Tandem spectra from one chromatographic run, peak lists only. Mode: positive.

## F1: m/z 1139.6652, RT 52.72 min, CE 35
strong (>30%): 1081.566 1121.571
medium (5-30%): 1082.547
weak (<5%): 1010.601 1053.612 1111.590 1122.573

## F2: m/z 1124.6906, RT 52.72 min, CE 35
strong (>30%): 1065.630 1066.622
medium (5-30%): 995.583 1067.646 1105.580 1106.629
weak (<5%): 994.626 1038.722 1096.633

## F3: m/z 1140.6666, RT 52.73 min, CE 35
strong (>30%): 1081.620 1082.605 1122.637
medium (5-30%): 1121.631
weak (<5%): 1010.524 1011.539 1053.652 1054.718 1083.670 1112.641

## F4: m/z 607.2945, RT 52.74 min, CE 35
strong (>30%): 547.348
medium (5-30%): 548.321 575.264
weak (<5%): 395.293 576.348 579.331

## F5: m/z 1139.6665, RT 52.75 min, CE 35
strong (>30%): 1081.600 1121.661
medium (5-30%): 1082.587
weak (<5%): 1010.463 1053.603 1111.609 1122.692

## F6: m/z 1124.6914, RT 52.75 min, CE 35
strong (>30%): 1065.663 1066.633
medium (5-30%): 995.660 1067.589 1105.633 1106.639
weak (<5%): 994.571 1037.645 1038.646 1095.622 1096.652 1107.635

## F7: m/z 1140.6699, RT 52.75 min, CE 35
strong (>30%): 1081.614 1082.613 1122.633
medium (5-30%): 1121.603
weak (<5%): 1010.541 1011.683 1054.614 1083.587 1111.690 1112.604

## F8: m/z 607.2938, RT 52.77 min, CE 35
strong (>30%): 547.340
medium (5-30%): 548.336 575.277
weak (<5%): 579.380

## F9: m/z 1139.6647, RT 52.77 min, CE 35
strong (>30%): 1081.634 1121.653
medium (5-30%): 1082.670
weak (<5%): 1010.517 1053.624 1111.596 1122.647

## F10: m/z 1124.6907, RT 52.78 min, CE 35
strong (>30%): 1065.661 1066.646
medium (5-30%): 994.600 995.664 1067.685 1105.641 1106.645
weak (<5%): 863.501 1037.698 1038.697 1095.673 1096.695

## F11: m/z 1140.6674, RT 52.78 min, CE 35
strong (>30%): 1081.595 1082.574 1121.617 1122.621
medium (5-30%): 1011.582 1083.632
weak (<5%): 1010.563 1053.620 1054.628 1111.576 1112.688

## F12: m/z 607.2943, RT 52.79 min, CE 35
strong (>30%): 547.312
medium (5-30%): 548.296 575.342
weak (<5%): 579.291

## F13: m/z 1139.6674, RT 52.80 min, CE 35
strong (>30%): 1081.626 1121.617
medium (5-30%): 1082.664
weak (<5%): 1010.606 1053.710 1111.624 1122.626

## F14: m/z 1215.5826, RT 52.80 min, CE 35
strong (>30%): 955.898 1122.564 1123.692 1177.059
medium (5-30%): 585.458 613.371 840.837 1017.637 1050.286 1098.782 1121.780 1128.532 1171.365 1183.477 1197.058 1198.882
weak (<5%): 947.744

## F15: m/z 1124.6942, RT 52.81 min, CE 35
strong (>30%): 1065.671 1066.668
medium (5-30%): 995.690 1067.637 1105.609 1106.641
weak (<5%): 864.514 994.505 1038.731 1096.647 1107.771

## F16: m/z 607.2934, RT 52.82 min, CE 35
strong (>30%): 547.301
medium (5-30%): 548.368 575.305
weak (<5%): 579.291

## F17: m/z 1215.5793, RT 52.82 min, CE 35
strong (>30%): 512.128 609.314 765.636 777.208 829.014 987.099 1014.764 1032.175 1122.288 1123.077 1125.332 1186.610 1197.809
medium (5-30%): 426.329 543.224 723.873

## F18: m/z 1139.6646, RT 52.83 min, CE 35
strong (>30%): 1081.604 1121.612
medium (5-30%): 1082.622
weak (<5%): 1010.499 1053.679 1111.754 1122.700

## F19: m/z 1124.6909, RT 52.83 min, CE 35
strong (>30%): 1065.640 1066.653
medium (5-30%): 994.551 995.584 1067.655 1105.635 1106.665
weak (<5%): 1037.670 1038.722 1095.670 1096.663

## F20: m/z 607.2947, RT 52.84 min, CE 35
strong (>30%): 547.276
medium (5-30%): 548.312 575.299
weak (<5%): 579.285

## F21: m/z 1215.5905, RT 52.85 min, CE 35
strong (>30%): 931.663 973.901 1025.906 1027.415 1158.100 1197.563
medium (5-30%): 607.543 1039.707 1058.252 1074.960 1082.995 1122.871 1183.480

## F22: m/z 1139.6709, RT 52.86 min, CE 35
strong (>30%): 1081.613 1121.607
medium (5-30%): 1082.567
weak (<5%): 1010.555 1053.528 1111.559 1122.692

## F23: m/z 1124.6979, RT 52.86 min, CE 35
strong (>30%): 1065.641 1066.614
medium (5-30%): 994.606 995.725 1067.642 1105.602 1106.625
weak (<5%): 864.538 1038.613 1062.779 1095.608 1096.606 1107.536

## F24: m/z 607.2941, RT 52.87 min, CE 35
strong (>30%): 547.252 548.287
weak (<5%): 473.315 575.311 579.331

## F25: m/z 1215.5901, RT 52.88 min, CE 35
strong (>30%): 1122.190 1122.938 1182.615
medium (5-30%): 363.264 508.403 560.157 607.532 958.964 1067.361 1078.641 1081.317 1125.604 1187.849 1197.511
weak (<5%): 780.432 1123.878

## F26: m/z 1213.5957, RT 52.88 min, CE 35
strong (>30%): 595.079 628.042 1121.722 1140.923
medium (5-30%): 377.036 607.493 823.998 1034.959 1051.508 1090.528 1135.194 1149.444 1152.650 1155.574 1184.452

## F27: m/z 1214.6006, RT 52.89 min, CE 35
strong (>30%): 1121.616
medium (5-30%): 451.540 464.185 825.372 856.548 913.763 1083.836 1093.286 1122.685 1152.431 1155.457 1157.147 1166.666 1182.738
weak (<5%): 692.381 989.439 1002.260 1041.487 1186.684

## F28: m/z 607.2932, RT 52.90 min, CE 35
strong (>30%): 547.279
medium (5-30%): 548.276 575.282
weak (<5%): 579.280

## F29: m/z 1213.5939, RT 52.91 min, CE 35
strong (>30%): 810.817 1073.091 1121.700 1155.068
medium (5-30%): 349.355 605.128 785.630 903.661 955.570 1018.006 1049.884 1054.524 1065.263 1136.646 1139.587 1168.704 1185.807 1195.716

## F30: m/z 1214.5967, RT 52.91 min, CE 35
strong (>30%): 537.270 646.906 1121.690 1122.447
medium (5-30%): 456.481 539.255 716.555 939.539 967.495 1002.629 1026.000 1081.789 1094.695 1106.393 1123.255 1141.043 1155.284 1196.223
weak (<5%): 811.146

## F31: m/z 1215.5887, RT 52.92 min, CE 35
strong (>30%): 608.289 801.584 809.264 811.715 812.478 1044.307 1067.369 1122.727 1123.636 1186.790 1196.665 1197.335
medium (5-30%): 373.458 607.460 629.330 663.199 827.958 860.131 955.467 965.465 1073.405 1155.043 1179.403

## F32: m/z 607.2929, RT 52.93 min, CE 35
strong (>30%): 547.331 548.327
medium (5-30%): 575.353
weak (<5%): 579.288

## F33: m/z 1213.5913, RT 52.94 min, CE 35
strong (>30%): 457.994 686.544 810.902 1099.934 1121.789 1155.344 1184.723 1194.826
medium (5-30%): 365.174 607.772 818.116 1111.635 1126.846 1152.432

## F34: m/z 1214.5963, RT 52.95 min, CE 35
strong (>30%): 935.502 1081.695 1121.551 1122.427 1152.363 1155.877 1182.477 1185.927
medium (5-30%): 927.710 1016.872 1065.913 1123.059 1156.550 1159.047 1198.058

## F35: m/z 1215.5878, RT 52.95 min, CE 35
strong (>30%): 811.612 812.638
medium (5-30%): 608.448 802.338 813.344 825.123 1085.877 1120.982 1122.640 1129.404 1156.947 1157.862 1171.885 1179.086 1186.798 1198.180
weak (<5%): 607.210 609.582 904.755 1124.121 1187.497

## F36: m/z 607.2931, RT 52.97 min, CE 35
strong (>30%): 547.300 548.408
medium (5-30%): 575.284
weak (<5%): 473.256 579.451

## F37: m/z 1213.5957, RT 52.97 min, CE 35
strong (>30%): 582.956 645.391 678.246 810.611 900.696 937.782 1010.915 1038.822 1121.875 1184.719
medium (5-30%): 660.174 1077.539 1090.005 1109.917 1146.743 1152.805 1155.746 1195.466

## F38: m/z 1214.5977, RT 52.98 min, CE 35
strong (>30%): 808.661 938.512 969.554 1043.853 1077.916 1108.804 1121.536 1122.743 1139.839 1196.308 1197.127
medium (5-30%): 604.294 638.478 644.819 781.731 811.035 828.672 894.819 991.729 1081.332 1155.876 1156.545 1185.649

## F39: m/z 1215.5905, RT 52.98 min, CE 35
strong (>30%): 607.429 811.776
medium (5-30%): 445.985 586.177 606.591 744.634 794.764 810.586 812.421 813.436 845.943 881.239 990.711 1068.892 1122.447 1123.973 1141.494
weak (<5%): 605.667 608.267 717.206 748.631 837.445 858.518 888.790 1052.722 1067.709 1121.679 1157.710 1186.972 1196.660

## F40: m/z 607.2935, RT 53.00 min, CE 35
strong (>30%): 547.326
medium (5-30%): 548.346 575.250
weak (<5%): 473.312 579.325

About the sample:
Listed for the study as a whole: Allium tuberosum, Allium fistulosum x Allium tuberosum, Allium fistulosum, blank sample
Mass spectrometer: LTQ-FT (Thermo Fisher Scientific)
Sample: tissue: leaf; organism: Allium tuberosum; cultivar: Kinumidori
Title: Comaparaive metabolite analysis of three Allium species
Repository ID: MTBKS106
